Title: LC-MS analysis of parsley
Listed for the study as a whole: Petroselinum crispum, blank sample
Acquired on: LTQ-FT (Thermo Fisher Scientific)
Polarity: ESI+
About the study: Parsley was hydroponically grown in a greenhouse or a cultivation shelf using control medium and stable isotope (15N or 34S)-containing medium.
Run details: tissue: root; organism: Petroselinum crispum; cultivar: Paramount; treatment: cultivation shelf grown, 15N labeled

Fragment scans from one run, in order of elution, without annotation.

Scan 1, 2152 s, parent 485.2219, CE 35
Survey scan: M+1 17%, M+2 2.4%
<pre>
> 147.090,23
> 148.048,8
> 176.840,8
> 305.095,19
> 306.089,6
> 308.918,22
> 320.856,47
> 321.930,42
> 323.035,6
> 324.154,7
> 338.946,69
> 339.893,15
> 354.969,10
> 395.332,23
> 404.405,6
> 413.063,6
> 441.276,8
> 444.127,5
> 449.259,18
> 450.175,12
> 467.350,100
> 468.409,58
</pre>

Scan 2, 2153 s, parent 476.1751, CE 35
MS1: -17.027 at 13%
<pre>
> 147.026,46
> 149.991,6
> 165.086,54
> 189.117,25
> 207.013,24
> 225.195,5
> 243.087,7
> 258.868,8
> 260.937,12
> 279.078,100
> 280.209,8
> 294.897,12
> 297.090,12
> 308.305,5
> 309.002,30
> 312.262,8
> 313.268,7
> 326.133,10
> 326.861,34
> 344.186,8
> 345.252,7
> 459.158,6
</pre>

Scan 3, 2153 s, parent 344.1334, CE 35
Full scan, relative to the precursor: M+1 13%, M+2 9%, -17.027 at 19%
<pre>
> 146.947,71
> 164.984,100
> 180.085,14
> 181.876,9
> 309.201,11
> 325.356,4
> 326.990,2
</pre>

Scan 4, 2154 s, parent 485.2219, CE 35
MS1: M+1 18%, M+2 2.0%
<pre>
> 144.949,11
> 147.007,52
> 159.035,6
> 162.902,22
> 284.881,5
> 291.298,7
> 302.915,8
> 305.129,34
> 308.693,42
> 309.348,11
> 318.961,5
> 320.274,32
> 321.073,100
> 322.985,8
> 338.286,16
> 339.066,92
> 354.945,9
> 439.351,8
> 449.461,17
> 466.174,10
> 467.410,100
> 476.216,5
</pre>

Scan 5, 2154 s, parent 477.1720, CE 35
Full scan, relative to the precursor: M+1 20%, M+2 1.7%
<pre>
> 147.073,39
> 151.118,3
> 164.981,59
> 189.109,22
> 207.074,25
> 243.027,10
> 259.023,8
> 261.076,13
> 279.074,100
> 280.203,7
> 294.940,11
> 297.080,15
> 308.278,4
> 309.024,38
> 312.157,8
> 313.302,9
> 325.868,6
> 326.740,48
> 344.050,5
> 345.252,13
> 347.138,3
> 459.122,7
</pre>

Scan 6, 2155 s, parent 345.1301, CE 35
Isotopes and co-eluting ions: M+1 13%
<pre>
> 146.991,70
> 147.983,5
> 165.009,100
> 166.006,7
> 180.031,3
> 180.984,8
> 182.044,3
> 183.021,7
> 281.150,2
> 309.026,15
> 310.058,2
> 327.298,4
</pre>

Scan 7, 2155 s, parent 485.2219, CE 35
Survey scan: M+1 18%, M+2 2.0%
<pre>
> 146.879,41
> 148.085,8
> 162.944,18
> 285.025,9
> 304.986,17
> 306.114,24
> 308.843,17
> 310.047,15
> 320.924,38
> 321.828,38
> 322.961,10
> 332.949,11
> 339.170,41
> 339.971,19
> 355.121,15
> 356.183,12
> 421.026,11
> 449.444,17
> 450.314,10
> 467.338,100
> 468.307,79
> 473.271,8
</pre>

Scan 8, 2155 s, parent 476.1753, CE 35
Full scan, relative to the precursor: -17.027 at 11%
<pre>
> 147.024,51
> 150.160,6
> 164.988,54
> 171.157,7
> 189.091,23
> 207.073,22
> 241.002,4
> 243.156,10
> 258.910,10
> 261.043,19
> 279.043,100
> 294.270,4
> 295.078,6
> 296.725,10
> 297.344,3
> 309.197,26
> 312.197,11
> 313.195,4
> 326.668,42
> 344.119,18
> 457.254,6
> 458.455,10
</pre>

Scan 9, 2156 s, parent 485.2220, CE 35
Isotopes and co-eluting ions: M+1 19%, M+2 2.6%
<pre>
> 144.898,12
> 147.000,39
> 158.969,4
> 162.959,16
> 176.950,8
> 285.063,3
> 303.022,7
> 305.151,38
> 308.971,50
> 320.003,8
> 320.962,100
> 335.040,4
> 338.043,8
> 339.061,68
> 355.235,12
> 359.018,5
> 420.406,4
> 441.061,4
> 449.429,14
> 466.717,18
> 467.421,50
> 476.897,3
</pre>

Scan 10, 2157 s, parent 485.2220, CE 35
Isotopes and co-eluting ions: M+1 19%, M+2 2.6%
<pre>
> 147.109,17
> 148.030,12
> 162.969,10
> 251.134,7
> 303.046,9
> 305.202,23
> 308.791,24
> 309.828,7
> 320.870,49
> 321.867,35
> 339.079,58
> 340.030,19
> 359.377,7
> 429.382,12
> 432.367,7
> 441.702,11
> 449.550,16
> 454.178,9
> 457.462,8
> 467.405,100
> 468.353,55
> 476.582,20
</pre>

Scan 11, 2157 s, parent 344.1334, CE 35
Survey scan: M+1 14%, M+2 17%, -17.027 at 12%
<pre>
> 146.989,65
> 164.994,100
> 180.013,12
> 181.976,9
> 308.892,18
> 315.380,4
> 325.356,3
</pre>

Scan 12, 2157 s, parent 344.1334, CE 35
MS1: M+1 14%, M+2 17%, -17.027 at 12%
<pre>
> 146.976,73
> 148.005,5
> 165.024,100
> 166.109,6
> 180.010,3
> 181.058,9
> 182.159,2
> 183.020,7
> 281.169,2
> 308.192,2
> 309.047,16
> 327.212,4
</pre>

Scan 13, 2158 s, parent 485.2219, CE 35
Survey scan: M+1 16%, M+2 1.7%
<pre>
> 140.956,4
> 145.034,9
> 147.002,51
> 158.944,3
> 162.898,26
> 261.145,4
> 285.089,4
> 286.898,3
> 303.159,9
> 305.118,38
> 308.854,37
> 320.277,19
> 321.036,100
> 322.650,9
> 338.948,90
> 355.213,16
> 397.474,4
> 441.405,4
> 449.085,9
> 466.482,8
> 467.393,41
> 476.243,6
</pre>

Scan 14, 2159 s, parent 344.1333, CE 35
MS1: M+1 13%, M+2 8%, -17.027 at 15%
<pre>
> 146.960,68
> 165.051,100
> 180.103,13
> 181.978,9
> 308.885,19
> 325.352,4
</pre>

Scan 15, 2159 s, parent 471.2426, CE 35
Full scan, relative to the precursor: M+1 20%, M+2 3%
<pre>
> 176.960,56
> 219.027,8
> 273.039,14
> 289.197,9
> 291.035,27
> 309.173,24
> 338.407,22
> 339.152,100
> 349.269,14
> 387.090,12
> 390.204,9
> 406.262,11
> 408.453,17
> 414.162,15
> 418.182,11
> 427.270,30
> 434.965,26
> 452.328,12
> 453.270,88
> 456.704,8
> 461.486,21
> 462.661,24
</pre>

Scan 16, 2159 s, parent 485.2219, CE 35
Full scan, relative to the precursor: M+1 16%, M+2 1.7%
<pre>
> 147.029,35
> 162.831,10
> 181.211,11
> 284.902,11
> 303.264,22
> 305.090,17
> 306.073,21
> 310.101,20
> 320.909,70
> 322.038,31
> 323.225,12
> 324.066,9
> 338.856,66
> 339.737,17
> 355.304,25
> 356.110,9
> 405.331,10
> 441.048,8
> 449.339,31
> 467.399,100
> 468.366,65
> 477.204,25
</pre>

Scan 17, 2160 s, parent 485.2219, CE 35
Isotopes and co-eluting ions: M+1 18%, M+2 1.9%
<pre>
> 145.001,6
> 146.952,36
> 159.113,3
> 163.036,25
> 259.099,3
> 284.874,4
> 302.323,5
> 303.106,6
> 305.296,20
> 308.229,5
> 309.044,22
> 319.810,16
> 320.881,100
> 321.950,5
> 322.915,8
> 339.077,71
> 355.324,16
> 430.938,2
> 437.328,3
> 449.162,8
> 466.502,12
> 467.398,26
</pre>

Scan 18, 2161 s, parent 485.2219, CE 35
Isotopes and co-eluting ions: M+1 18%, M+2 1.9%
<pre>
> 144.944,18
> 147.021,32
> 163.003,25
> 183.139,10
> 303.272,21
> 305.263,45
> 306.189,16
> 308.807,59
> 320.819,99
> 321.824,55
> 322.708,21
> 324.225,15
> 338.920,100
> 339.733,24
> 351.281,14
> 355.323,35
> 356.167,15
> 397.356,11
> 449.405,22
> 450.302,12
> 467.266,69
> 468.442,82
</pre>

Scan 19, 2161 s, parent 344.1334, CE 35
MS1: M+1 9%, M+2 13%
<pre>
> 147.001,74
> 165.005,100
> 180.021,12
> 181.971,8
> 308.955,15
> 325.400,4
> 326.401,3
</pre>

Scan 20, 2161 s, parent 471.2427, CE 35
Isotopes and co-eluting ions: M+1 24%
<pre>
> 159.084,20
> 176.846,29
> 277.151,9
> 291.177,29
> 299.123,13
> 309.114,28
> 339.067,73
> 341.352,11
> 363.140,9
> 383.466,20
> 385.328,12
> 406.000,15
> 407.462,9
> 411.803,16
> 427.467,10
> 435.361,18
> 452.272,14
> 453.297,100
> 455.967,15
> 457.951,11
> 461.707,35
> 462.724,25
</pre>

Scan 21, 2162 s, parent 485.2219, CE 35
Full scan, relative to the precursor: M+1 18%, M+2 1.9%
<pre>
> 145.048,7
> 147.009,32
> 162.956,15
> 269.140,2
> 284.846,4
> 287.040,3
> 302.369,2
> 303.160,7
> 305.255,18
> 308.241,4
> 308.946,23
> 320.869,100
> 322.766,5
> 323.380,3
> 337.293,2
> 338.882,73
> 347.152,3
> 355.277,10
> 449.244,10
> 466.392,7
> 467.219,24
</pre>

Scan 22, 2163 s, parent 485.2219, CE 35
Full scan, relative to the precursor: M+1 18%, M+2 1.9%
<pre>
> 146.975,47
> 148.012,17
> 162.848,20
> 305.189,30
> 306.086,14
> 309.230,23
> 320.356,26
> 321.088,65
> 321.989,38
> 323.068,22
> 338.768,84
> 340.018,35
> 355.152,43
> 356.257,17
> 399.335,13
> 439.271,12
> 449.399,26
> 450.358,12
> 466.759,25
> 467.382,100
> 468.390,87
> 476.470,14
</pre>

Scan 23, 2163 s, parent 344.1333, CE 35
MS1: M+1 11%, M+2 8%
<pre>
> 146.985,73
> 164.990,100
> 180.115,11
> 181.977,9
> 308.223,2
> 308.968,16
> 325.401,4
</pre>

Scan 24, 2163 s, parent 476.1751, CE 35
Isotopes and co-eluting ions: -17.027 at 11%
<pre>
> 146.977,51
> 150.008,9
> 164.978,56
> 171.064,3
> 189.044,28
> 207.107,34
> 243.119,20
> 251.195,7
> 259.092,12
> 261.037,12
> 279.152,100
> 295.071,15
> 297.016,14
> 309.124,41
> 312.099,13
> 326.285,18
> 326.924,28
> 344.211,19
> 345.106,5
> 346.399,5
> 457.247,14
> 458.269,5
</pre>

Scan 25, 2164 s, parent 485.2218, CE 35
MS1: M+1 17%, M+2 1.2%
<pre>
> 145.045,7
> 146.982,38
> 159.030,4
> 162.982,22
> 176.918,4
> 284.710,2
> 287.164,2
> 302.953,10
> 305.116,31
> 308.001,3
> 308.916,22
> 320.239,23
> 320.934,100
> 322.161,8
> 323.054,4
> 339.110,63
> 354.233,4
> 355.232,24
> 449.282,8
> 455.187,3
> 466.226,6
> 467.289,32
</pre>

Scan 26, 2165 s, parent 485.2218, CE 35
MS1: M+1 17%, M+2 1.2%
<pre>
> 147.008,32
> 164.001,5
> 305.191,15
> 306.228,9
> 320.997,43
> 321.934,38
> 322.952,12
> 324.287,9
> 338.796,41
> 340.026,11
> 355.326,51
> 356.253,18
> 421.332,5
> 425.474,14
> 426.507,9
> 438.352,8
> 440.374,6
> 448.337,8
> 450.373,12
> 455.048,9
> 467.356,100
> 468.371,25
</pre>

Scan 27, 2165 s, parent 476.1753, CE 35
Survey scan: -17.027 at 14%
<pre>
> 147.086,52
> 149.949,7
> 165.095,74
> 171.138,3
> 189.107,22
> 207.137,16
> 240.984,4
> 243.003,15
> 259.019,9
> 261.069,23
> 279.121,100
> 295.267,16
> 296.057,3
> 296.948,19
> 309.226,29
> 312.208,16
> 313.183,8
> 326.183,18
> 326.979,36
> 344.086,18
> 457.359,9
> 467.118,7
</pre>

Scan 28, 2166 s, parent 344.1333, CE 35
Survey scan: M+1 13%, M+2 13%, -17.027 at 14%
<pre>
> 146.986,72
> 164.952,100
> 180.096,12
> 181.900,9
> 309.094,14
> 326.344,2
</pre>

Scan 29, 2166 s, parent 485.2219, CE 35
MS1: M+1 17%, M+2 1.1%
<pre>
> 145.043,6
> 146.998,39
> 159.061,2
> 162.994,22
> 285.045,3
> 302.992,6
> 305.220,26
> 308.378,15
> 309.115,21
> 320.293,5
> 321.035,100
> 323.089,14
> 339.069,65
> 353.327,2
> 355.124,28
> 441.522,3
> 449.311,9
> 466.201,5
> 467.247,35
</pre>

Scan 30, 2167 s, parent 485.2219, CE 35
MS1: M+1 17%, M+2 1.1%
<pre>
> 147.894,19
> 162.861,27
> 305.234,27
> 306.241,15
> 308.331,13
> 308.991,13
> 320.713,50
> 322.217,32
> 323.112,16
> 323.990,10
> 338.409,16
> 339.012,33
> 339.931,28
> 355.221,52
> 356.233,42
> 378.182,15
> 422.495,13
> 449.272,38
> 453.224,18
> 455.724,12
> 467.374,100
> 468.242,83
</pre>
